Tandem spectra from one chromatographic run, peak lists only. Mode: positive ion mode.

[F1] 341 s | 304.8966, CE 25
| m/z | rel. int. |
|---|---|
| 90.978 | 999 |
| 164.920 | 72 |
| 80.949 | 70 |
| 236.909 | 65 |
| 106.951 | 63 |
| 163.881 | 51 |
| 244.060 | 47 |
| 197.965 | 42 |

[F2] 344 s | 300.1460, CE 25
| m/z | rel. int. |
|---|---|
| 300.146 | 999 |
| 265.182 | 44 |
| 216.951 | 43 |
| 234.962 | 40 |
| 133.086 | 31 |
| 283.193 | 28 |
| 226.076 | 20 |
| 119.005 | 18 |

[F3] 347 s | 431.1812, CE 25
| m/z | rel. int. |
|---|---|
| 431.180 | 999 |
| 294.880 | 10 |
| 226.953 | 9 |
| 158.965 | 8 |
| 415.157 | 5 |

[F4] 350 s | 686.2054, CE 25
| m/z | rel. int. |
|---|---|
| 361.027 | 999 |
| 431.090 | 822 |
| 359.030 | 690 |
| 357.069 | 625 |
| 355.072 | 602 |
| 89.061 | 532 |
| 133.087 | 493 |
| 360.030 | 401 |
| 429.089 | 348 |
| 167.056 | 342 |
| 299.065 | 315 |
| 239.096 | 314 |
| 225.043 | 279 |
| 356.070 | 234 |
| 90.977 | 231 |
| 110.932 | 219 |
| 159.031 | 216 |
| 184.074 | 210 |
| 91.058 | 201 |
| 606.947 | 193 |
| 480.469 | 175 |
| 79.014 | 153 |

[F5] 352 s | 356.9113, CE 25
| m/z | rel. int. |
|---|---|
| 220.936 | 999 |
| 90.978 | 540 |
| 288.922 | 352 |
| 311.297 | 220 |
| 228.251 | 115 |
| 90.092 | 52 |
| 93.071 | 45 |

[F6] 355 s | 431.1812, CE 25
| m/z | rel. int. |
|---|---|
| 431.181 | 999 |
| 226.952 | 80 |
| 294.879 | 75 |
| 90.978 | 61 |
| 158.965 | 48 |
| 164.921 | 22 |
| 184.075 | 22 |
| 295.320 | 15 |
| 155.845 | 12 |
| 122.064 | 12 |
| 196.165 | 12 |
| 209.991 | 12 |

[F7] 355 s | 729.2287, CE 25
| m/z | rel. int. |
|---|---|
| 197.222 | 999 |
| 133.086 | 984 |
| 168.042 | 953 |
| 431.895 | 903 |
| 90.992 | 714 |

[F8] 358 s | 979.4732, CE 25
| m/z | rel. int. |
|---|---|
| 911.485 | 999 |
| 509.205 | 116 |
| 527.220 | 60 |
| 911.702 | 19 |
| 227.862 | 17 |
| 577.119 | 16 |
| 583.240 | 13 |
| 559.147 | 13 |
| 911.663 | 10 |
| 210.039 | 10 |
| 136.010 | 10 |

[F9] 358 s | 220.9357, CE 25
| m/z | rel. int. |
|---|---|
| 90.978 | 999 |
| 203.108 | 32 |
| 161.096 | 25 |
| 175.112 | 20 |
| 147.081 | 19 |
| 193.182 | 17 |
| 124.097 | 16 |
| 95.086 | 16 |
| 98.117 | 16 |

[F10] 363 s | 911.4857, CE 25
| m/z | rel. int. |
|---|---|
| 911.485 | 999 |
| 509.206 | 487 |
| 527.219 | 108 |
| 135.826 | 18 |
| 493.396 | 17 |
| 176.995 | 17 |
| 124.938 | 17 |
| 534.248 | 16 |
| 509.125 | 13 |

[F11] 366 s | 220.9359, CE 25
| m/z | rel. int. |
|---|---|
| 90.978 | 999 |
| 95.087 | 19 |
| 161.133 | 19 |
| 175.113 | 18 |
| 203.107 | 17 |
| 216.265 | 16 |
| 216.225 | 15 |
| 145.950 | 15 |
| 137.060 | 14 |
| 110.926 | 13 |

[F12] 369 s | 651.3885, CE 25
| m/z | rel. int. |
|---|---|
| 651.387 | 999 |
| 184.075 | 87 |
| 312.327 | 77 |
| 313.331 | 71 |
| 223.020 | 33 |
| 339.347 | 30 |
| 338.343 | 28 |
| 132.988 | 20 |
| 221.005 | 19 |
| 116.993 | 17 |
| 185.078 | 15 |
| 322.320 | 14 |
| 475.357 | 14 |
| 162.841 | 13 |
| 162.855 | 12 |
| 314.337 | 12 |
| 91.065 | 11 |
| 199.835 | 11 |
| 400.803 | 11 |

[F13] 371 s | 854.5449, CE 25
| m/z | rel. int. |
|---|---|
| 184.074 | 999 |
| 86.097 | 58 |
| 222.090 | 57 |
| 185.078 | 37 |
| 580.541 | 31 |
| 125.000 | 28 |
| 550.355 | 26 |
| 354.132 | 24 |
| 552.510 | 17 |
| 282.113 | 17 |
| 341.125 | 14 |
| 579.536 | 12 |
| 186.079 | 11 |
| 104.108 | 11 |
| 650.442 | 10 |

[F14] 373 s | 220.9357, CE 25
| m/z | rel. int. |
|---|---|
| 90.978 | 999 |
| 175.113 | 35 |
| 95.086 | 25 |
| 119.088 | 18 |
| 203.107 | 18 |
| 151.113 | 17 |
| 157.987 | 13 |
| 161.132 | 13 |

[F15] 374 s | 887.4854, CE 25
| m/z | rel. int. |
|---|---|
| 887.485 | 999 |
| 509.207 | 87 |
| 485.210 | 69 |
| 503.217 | 60 |
| 527.216 | 56 |
| 387.291 | 21 |
| 184.074 | 17 |
| 388.295 | 15 |
| 385.276 | 15 |
| 221.863 | 14 |
| 176.992 | 14 |
| 124.938 | 13 |
| 353.047 | 11 |
| 386.282 | 10 |
| 75.927 | 9 |
| 108.887 | 9 |
| 146.094 | 9 |

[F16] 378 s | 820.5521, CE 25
| m/z | rel. int. |
|---|---|
| 184.074 | 999 |
| 637.484 | 487 |
| 761.477 | 323 |
| 820.550 | 323 |
| 86.097 | 95 |
| 679.494 | 45 |
| 777.465 | 40 |
| 338.278 | 34 |
| 125.000 | 32 |
| 337.274 | 23 |
| 679.365 | 20 |

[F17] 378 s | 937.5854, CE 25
| m/z | rel. int. |
|---|---|
| 937.584 | 999 |
| 528.306 | 421 |
| 416.180 | 400 |
| 472.243 | 351 |
| 529.309 | 345 |
| 415.177 | 294 |
| 473.246 | 235 |
| 417.183 | 219 |
| 471.240 | 187 |
| 733.424 | 180 |
| 564.234 | 145 |
| 583.248 | 142 |
| 527.304 | 139 |
| 677.361 | 136 |
| 621.302 | 135 |
| 582.244 | 130 |
| 565.237 | 128 |
| 620.297 | 107 |
| 639.312 | 92 |
| 676.358 | 91 |
| 530.310 | 85 |
| 638.306 | 81 |
| 732.418 | 80 |
| 585.374 | 67 |
| 641.435 | 61 |
| 734.430 | 61 |
| 219.175 | 58 |
| 584.369 | 56 |
| 695.373 | 55 |
| 563.229 | 53 |
| 678.364 | 50 |
| 220.179 | 46 |
| 418.186 | 44 |
| 474.251 | 42 |
| 640.312 | 41 |
| 566.241 | 38 |

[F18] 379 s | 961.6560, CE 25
| m/z | rel. int. |
|---|---|
| 259.172 | 999 |
| 863.487 | 364 |
| 260.175 | 283 |
| 165.088 | 235 |
| 480.808 | 209 |

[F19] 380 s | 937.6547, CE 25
| m/z | rel. int. |
|---|---|
| 416.180 | 999 |
| 528.306 | 929 |
| 529.309 | 909 |
| 472.243 | 799 |
| 415.177 | 669 |
| 417.184 | 657 |
| 473.247 | 632 |
| 583.249 | 480 |
| 733.424 | 456 |
| 677.361 | 411 |
| 471.240 | 399 |
| 530.311 | 377 |
| 527.302 | 361 |
| 565.237 | 354 |
| 564.231 | 319 |
| 582.243 | 307 |
| 639.313 | 305 |
| 734.430 | 277 |
| 620.293 | 275 |
| 621.303 | 265 |
| 678.367 | 238 |
| 676.360 | 224 |
| 474.251 | 222 |
| 622.303 | 210 |
| 566.242 | 201 |
| 732.428 | 166 |
| 585.374 | 163 |
| 695.376 | 155 |
| 638.312 | 154 |
| 584.252 | 153 |
| 696.377 | 150 |
| 219.176 | 141 |
| 641.437 | 138 |
| 640.315 | 133 |
| 418.184 | 127 |
| 220.178 | 124 |

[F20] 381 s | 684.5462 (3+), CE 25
| m/z | rel. int. |
|---|---|
| 429.091 | 999 |
| 359.030 | 826 |
| 355.071 | 564 |
| 239.096 | 318 |
| 225.045 | 165 |
| 495.395 | 152 |
| 299.062 | 128 |
| 684.550 | 87 |
| 167.056 | 80 |
| 91.058 | 77 |
| 494.393 | 67 |
| 295.104 | 65 |
| 411.347 | 63 |
| 285.010 | 59 |
| 384.251 | 59 |
| 228.233 | 55 |
| 418.996 | 51 |
| 301.550 | 47 |
| 228.254 | 46 |
| 1584.879 | 44 |
| 223.064 | 44 |
| 87.649 | 42 |
| 447.103 | 42 |
| 184.075 | 40 |
| 373.083 | 40 |
| 139.380 | 38 |
| 349.051 | 36 |
| 98.261 | 36 |
| 616.180 | 36 |
| 96.149 | 36 |
| 179.860 | 34 |
| 118.717 | 34 |
| 144.887 | 32 |
| 150.317 | 32 |
| 179.348 | 30 |
| 78.557 | 27 |

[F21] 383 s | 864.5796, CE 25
| m/z | rel. int. |
|---|---|
| 337.275 | 999 |
| 385.275 | 617 |
| 184.074 | 287 |
| 510.209 | 142 |
| 96.051 | 93 |
| 527.217 | 92 |
| 528.221 | 88 |
| 479.213 | 87 |
| 509.207 | 87 |
| 480.215 | 75 |
| 461.205 | 74 |
| 81.071 | 64 |
| 462.210 | 61 |
| 681.510 | 46 |
| 95.086 | 44 |
| 124.938 | 43 |
| 176.994 | 43 |
| 385.329 | 37 |
| 93.070 | 35 |
| 121.102 | 32 |
| 216.113 | 31 |
| 133.102 | 28 |
| 263.236 | 26 |
| 91.055 | 26 |
| 647.510 | 23 |
| 337.227 | 22 |
| 337.323 | 22 |
| 147.118 | 21 |
| 373.217 | 20 |
| 175.151 | 20 |
| 79.055 | 18 |
| 94.855 | 16 |
| 337.239 | 14 |

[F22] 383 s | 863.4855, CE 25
| m/z | rel. int. |
|---|---|
| 863.484 | 999 |
| 509.207 | 71 |
| 527.216 | 67 |
| 479.217 | 59 |
| 461.207 | 54 |
| 95.940 | 33 |
| 124.939 | 14 |
| 176.993 | 13 |
| 215.860 | 10 |
| 142.949 | 8 |
| 184.075 | 8 |
| 373.214 | 7 |
| 229.098 | 6 |
| 535.247 | 5 |

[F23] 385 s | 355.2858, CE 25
| m/z | rel. int. |
|---|---|
| 355.290 | 999 |
| 109.103 | 303 |
| 83.087 | 302 |
| 81.071 | 282 |
| 97.103 | 280 |
| 95.087 | 274 |
| 263.239 | 239 |
| 245.229 | 212 |
| 308.901 | 184 |
| 253.253 | 182 |
| 111.118 | 162 |
| 299.261 | 158 |
| 121.103 | 145 |
| 123.118 | 137 |
| 149.134 | 127 |
| 229.986 | 126 |
| 285.013 | 118 |
| 141.129 | 111 |
| 133.102 | 103 |
| 310.283 | 102 |
| 110.942 | 89 |
| 325.855 | 88 |
| 172.860 | 85 |
| 134.884 | 82 |
| 135.118 | 77 |

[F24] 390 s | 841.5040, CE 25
| m/z | rel. int. |
|---|---|
| 481.235 | 999 |
| 505.234 | 881 |
| 184.074 | 712 |
| 457.234 | 487 |
| 383.258 | 425 |
| 120.967 | 330 |
| 407.258 | 292 |
| 361.275 | 252 |
| 337.275 | 235 |
| 841.495 | 189 |
| 385.276 | 165 |
| 359.256 | 82 |
| 195.004 | 62 |
| 86.098 | 56 |
| 463.224 | 55 |
| 487.225 | 53 |
| 185.079 | 50 |
| 229.983 | 48 |
| 109.102 | 35 |
| 505.172 | 21 |

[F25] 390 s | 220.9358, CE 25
| m/z | rel. int. |
|---|---|
| 90.978 | 999 |
| 175.114 | 30 |
| 203.181 | 25 |
| 93.071 | 23 |
| 203.144 | 21 |
| 203.108 | 20 |
| 104.950 | 17 |
| 216.254 | 16 |
| 110.927 | 16 |
| 107.086 | 14 |

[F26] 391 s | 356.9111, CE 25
| m/z | rel. int. |
|---|---|
| 220.936 | 999 |
| 90.978 | 738 |
| 288.923 | 439 |
| 311.296 | 212 |
| 137.909 | 82 |
| 79.057 | 71 |
| 95.087 | 67 |
| 289.781 | 63 |
| 123.116 | 58 |
| 125.003 | 54 |

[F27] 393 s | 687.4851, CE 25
| m/z | rel. int. |
|---|---|
| 687.484 | 999 |
| 515.374 | 142 |
| 405.226 | 69 |
| 361.028 | 27 |
| 195.100 | 26 |
| 493.392 | 24 |
| 360.033 | 24 |
| 225.046 | 16 |
| 358.068 | 15 |
| 432.089 | 15 |
| 383.247 | 14 |
| 98.879 | 13 |
| 432.484 | 13 |
| 128.152 | 13 |
| 117.899 | 13 |
| 140.140 | 12 |

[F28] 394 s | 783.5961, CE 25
| m/z | rel. int. |
|---|---|
| 480.280 | 999 |
| 126.023 | 638 |
| 462.269 | 533 |
| 337.254 | 315 |
| 355.264 | 225 |
| 184.074 | 95 |
| 319.244 | 78 |
| 498.288 | 72 |
| 473.198 | 58 |
| 208.066 | 48 |
| 528.169 | 35 |
| 540.347 | 32 |
| 447.185 | 29 |
| 118.931 | 28 |
| 110.937 | 28 |

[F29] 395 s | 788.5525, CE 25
| m/z | rel. int. |
|---|---|
| 148.005 | 999 |
| 502.262 | 617 |
| 520.273 | 282 |
| 184.074 | 139 |
| 484.251 | 116 |
| 395.258 | 66 |
| 788.551 | 50 |
| 647.506 | 47 |
| 376.267 | 44 |
| 229.093 | 39 |
| 86.097 | 29 |
| 339.290 | 25 |
| 652.446 | 25 |
| 406.658 | 24 |
| 663.235 | 24 |
| 315.123 | 23 |
| 150.086 | 21 |
| 168.041 | 21 |
| 139.104 | 20 |
| 370.456 | 20 |

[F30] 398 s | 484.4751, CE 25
| m/z | rel. int. |
|---|---|
| 484.475 | 999 |
| 200.202 | 298 |
| 311.296 | 235 |
| 228.928 | 23 |
| 189.115 | 15 |
| 95.086 | 14 |
| 218.212 | 14 |
| 233.998 | 13 |
| 190.116 | 13 |
| 317.911 | 12 |
| 444.546 | 12 |

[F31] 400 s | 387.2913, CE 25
| m/z | rel. int. |
|---|---|
| 105.071 | 999 |
| 387.289 | 648 |
| 81.071 | 153 |
| 95.086 | 136 |
| 93.071 | 134 |
| 79.055 | 133 |
| 107.086 | 114 |
| 91.055 | 111 |
| 119.086 | 94 |
| 121.102 | 79 |
| 133.102 | 78 |
| 131.086 | 68 |
| 135.118 | 57 |
| 117.071 | 54 |
| 109.102 | 47 |
| 90.978 | 44 |
| 145.102 | 42 |
| 161.097 | 42 |
| 173.133 | 40 |
| 143.087 | 39 |
| 338.314 | 38 |
| 95.050 | 38 |
| 266.888 | 33 |
| 78.054 | 31 |

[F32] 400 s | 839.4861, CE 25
| m/z | rel. int. |
|---|---|
| 839.485 | 999 |
| 184.074 | 462 |
| 503.215 | 56 |
| 485.207 | 55 |
| 479.219 | 41 |
| 461.208 | 39 |
| 185.078 | 35 |
| 86.097 | 28 |
| 125.001 | 24 |
| 633.403 | 23 |
| 124.938 | 18 |
| 209.862 | 14 |
| 144.903 | 13 |
| 198.975 | 13 |

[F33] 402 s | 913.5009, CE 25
| m/z | rel. int. |
|---|---|
| 913.500 | 999 |
| 511.224 | 71 |
| 509.205 | 68 |
| 529.238 | 49 |
| 527.217 | 49 |
| 176.994 | 15 |
| 786.482 | 14 |
| 124.939 | 12 |
| 385.276 | 12 |
| 373.215 | 12 |
| 381.274 | 11 |
| 207.764 | 10 |
| 294.350 | 10 |
| 515.459 | 10 |
| 585.266 | 9 |
| 122.111 | 9 |

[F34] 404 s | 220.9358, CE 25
| m/z | rel. int. |
|---|---|
| 90.978 | 999 |
| 161.134 | 18 |
| 133.101 | 17 |
| 144.896 | 16 |
| 175.112 | 15 |
| 81.071 | 14 |
| 98.990 | 14 |
| 111.046 | 14 |

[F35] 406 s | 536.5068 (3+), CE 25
| m/z | rel. int. |
|---|---|
| 536.506 | 999 |
| 299.062 | 172 |
| 256.264 | 123 |
| 307.265 | 56 |
| 415.039 | 43 |
| 330.845 | 37 |
| 503.110 | 36 |
| 301.535 | 32 |
| 167.056 | 27 |
| 359.032 | 18 |
| 126.214 | 15 |
| 149.047 | 15 |
| 223.066 | 14 |
| 90.978 | 13 |
| 80.906 | 13 |
| 105.758 | 13 |
| 194.046 | 13 |
| 238.180 | 13 |

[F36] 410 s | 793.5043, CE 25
| m/z | rel. int. |
|---|---|
| 184.074 | 999 |
| 457.234 | 920 |
| 337.275 | 554 |
| 359.257 | 195 |
| 120.967 | 190 |
| 185.078 | 120 |
| 86.097 | 52 |
| 337.322 | 21 |
| 439.224 | 20 |
| 759.572 | 19 |
| 125.001 | 19 |
| 95.087 | 19 |
| 195.004 | 19 |
| 184.047 | 17 |
| 104.108 | 14 |
| 81.071 | 14 |
| 663.443 | 13 |
| 775.572 | 13 |
| 740.905 | 12 |
| 280.289 | 12 |
| 377.811 | 11 |
| 411.986 | 11 |
| 328.033 | 11 |
| 98.916 | 10 |

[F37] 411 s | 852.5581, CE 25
| m/z | rel. int. |
|---|---|
| 184.074 | 999 |
| 86.097 | 56 |
| 852.561 | 34 |
| 125.000 | 32 |

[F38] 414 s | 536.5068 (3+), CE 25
| m/z | rel. int. |
|---|---|
| 536.506 | 999 |
| 256.264 | 132 |
| 299.064 | 131 |
| 307.265 | 59 |
| 415.037 | 45 |
| 330.847 | 33 |
| 167.056 | 30 |
| 227.275 | 28 |
| 503.108 | 26 |
| 301.559 | 18 |
| 359.032 | 15 |
| 935.158 | 13 |
| 1043.075 | 13 |
| 461.188 | 12 |
| 106.861 | 12 |
| 362.038 | 11 |

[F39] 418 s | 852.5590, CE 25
| m/z | rel. int. |
|---|---|
| 184.074 | 999 |
| 86.097 | 48 |
| 125.001 | 24 |
| 579.536 | 12 |

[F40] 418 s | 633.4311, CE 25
| m/z | rel. int. |
|---|---|
| 633.430 | 999 |
| 214.948 | 14 |
| 615.413 | 13 |
| 273.042 | 12 |
| 437.202 | 11 |

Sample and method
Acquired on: Thermo Q Exactive Plus Orbitrap
Study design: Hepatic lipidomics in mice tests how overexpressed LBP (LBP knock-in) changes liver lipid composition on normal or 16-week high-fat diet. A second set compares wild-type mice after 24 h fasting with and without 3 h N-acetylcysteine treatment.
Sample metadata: method: positive mode, reversed phase C18; run type: pooled QC; material: Liver; chromatography: Reversed phase; ACQUITY UPLC CSH C18 (100 x 2.1mm,1.7um)
Project: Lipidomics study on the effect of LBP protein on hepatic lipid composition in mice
